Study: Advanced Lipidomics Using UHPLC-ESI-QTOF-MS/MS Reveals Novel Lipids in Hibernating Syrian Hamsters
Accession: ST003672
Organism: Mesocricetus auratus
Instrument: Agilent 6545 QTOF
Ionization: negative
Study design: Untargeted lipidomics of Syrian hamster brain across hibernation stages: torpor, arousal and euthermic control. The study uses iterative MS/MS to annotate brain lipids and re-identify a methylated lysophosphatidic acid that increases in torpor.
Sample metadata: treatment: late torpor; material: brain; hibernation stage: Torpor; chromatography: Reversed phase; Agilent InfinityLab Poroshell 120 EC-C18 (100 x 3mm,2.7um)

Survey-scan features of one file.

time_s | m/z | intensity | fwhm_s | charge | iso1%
40 | 281.248 | 2.6e3 | 19 | - | -
41 | 325.065 | 6.0e3 | 2 | - | -
41 | 403.008 | 2.4e3 | 2 | - | -
41 | 277.183 | 2.0e3 | 3 | - | -
41 | 291.200 | 1.8e3 | 3 | - | -
41 | 370.090 | 5.9e3 | 3 | - | -
41 | 356.074 | 5.1e3 | 2 | 1 | 32
41 | 607.173 | 3.7e3 | 2 | - | -
41 | 613.139 | 3.7e3 | 2 | - | -
41 | 222.007 | 3.1e3 | 2 | - | -
41 | 399.127 | 2.3e3 | 4 | - | -
41 | 385.112 | 2.3e3 | 3 | - | -
41 | 295.006 | 2.2e3 | 2 | - | -
41 | 329.086 | 2.1e3 | 5 | - | -
41 | 302.097 | 2.1e3 | 2 | - | -
41 | 528.114 | 2.1e3 | 2 | - | -
41 | 606.074 | 2.0e3 | 2 | - | -
41 | 467.154 | 1.8e3 | 2 | - | -
41 | 121.029 | 1.6e3 | 1 | - | -
41 | 442.112 | 1.5e3 | 3 | - | -
41 | 359.097 | 1.5e3 | 2 | - | -
41 | 428.097 | 1.5e3 | 2 | - | -
41 | 342.059 | 1.5e3 | 2 | - | -
41 | 397.115 | 1.4e3 | 2 | - | -
41 | 398.086 | 1.4e3 | 2 | - | -
41 | 305.215 | 1.3e3 | 4 | - | -
41 | 444.124 | 1.3e3 | 2 | - | -
42 | 238.002 | 6.6e3 | 3 | - | -
42 | 238.038 | 6.0e3 | 3 | - | -
42 | 167.071 | 5.3e3 | 3 | - | -
42 | 282.029 | 4.7e3 | 2 | - | -
42 | 398.121 | 4.5e3 | 2 | - | -
42 | 299.053 | 4.4e3 | 2 | - | -
42 | 290.978 | 3.9e3 | 2 | - | -
42 | 384.106 | 3.7e3 | 2 | - | -
42 | 211.060 | 3.2e3 | 7 | - | -
42 | 412.137 | 3.0e3 | 3 | - | -
42 | 186.040 | 2.7e3 | 5 | - | -
42 | 341.096 | 2.4e3 | 2 | - | -
42 | 218.067 | 2.4e3 | 2 | - | -
